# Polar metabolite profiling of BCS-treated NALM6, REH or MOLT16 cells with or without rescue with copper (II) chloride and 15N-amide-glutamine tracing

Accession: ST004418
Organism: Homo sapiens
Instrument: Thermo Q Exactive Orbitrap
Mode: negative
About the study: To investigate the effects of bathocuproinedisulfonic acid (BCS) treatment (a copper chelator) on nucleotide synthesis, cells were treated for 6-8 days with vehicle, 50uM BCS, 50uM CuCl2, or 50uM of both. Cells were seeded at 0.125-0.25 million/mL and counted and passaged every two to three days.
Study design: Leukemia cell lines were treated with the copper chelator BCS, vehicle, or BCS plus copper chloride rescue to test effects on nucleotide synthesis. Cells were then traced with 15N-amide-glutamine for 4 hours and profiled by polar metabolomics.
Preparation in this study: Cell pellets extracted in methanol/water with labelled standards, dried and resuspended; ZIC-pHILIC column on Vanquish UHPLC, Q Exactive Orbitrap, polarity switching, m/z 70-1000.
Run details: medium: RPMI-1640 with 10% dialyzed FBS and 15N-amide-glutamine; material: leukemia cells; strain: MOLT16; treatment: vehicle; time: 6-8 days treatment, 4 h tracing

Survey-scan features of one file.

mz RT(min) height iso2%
304.032 12.97 1.4e5 -
257.982 12.99 9.6e5 11
427.054 12.99 3.1e5 -
512.956 12.99 2.1e5 -
238.968 13.04 1.6e5 -
256.956 13.07 1.3e6 -
116.001 13.07 1.9e5 -
221.031 13.07 1.5e5 -
516.967 13.07 1.5e5 -
87.009 13.09 6.1e5 -
138.966 13.09 5.5e5 -
337.042 13.14 9.5e5 3
116.988 13.14 1.6e5 -
135.032 13.17 1.2e6 -
178.959 13.17 1.9e5 -
271.473 13.19 4.1e5 -
521.985 13.21 1.3e6 -
579.028 13.22 1.5e5 -
116.980 13.22 1.5e5 -
543.953 13.24 8.9e5 17
141.021 13.25 6.9e5 -
362.045 13.27 6.9e5 -
315.995 13.27 1.7e5 -
339.034 13.27 1.5e5 -
312.037 13.29 6.2e5 -
219.016 13.30 6.5e5 -
112.990 13.30 1.7e5 -
345.058 13.32 7.9e5 -
289.021 13.34 1.7e5 -
135.032 13.40 1.1e6 -
349.042 13.40 6.6e5 -
112.990 13.40 1.8e5 -
518.091 13.42 3.5e5 -
159.031 13.42 2.4e5 -
231.016 13.44 2.5e5 -
245.031 13.45 2.1e5 -
143.000 13.50 1.7e5 -
346.043 13.55 2.0e5 -
135.032 13.55 1.1e6 -
313.005 13.55 3.4e5 -
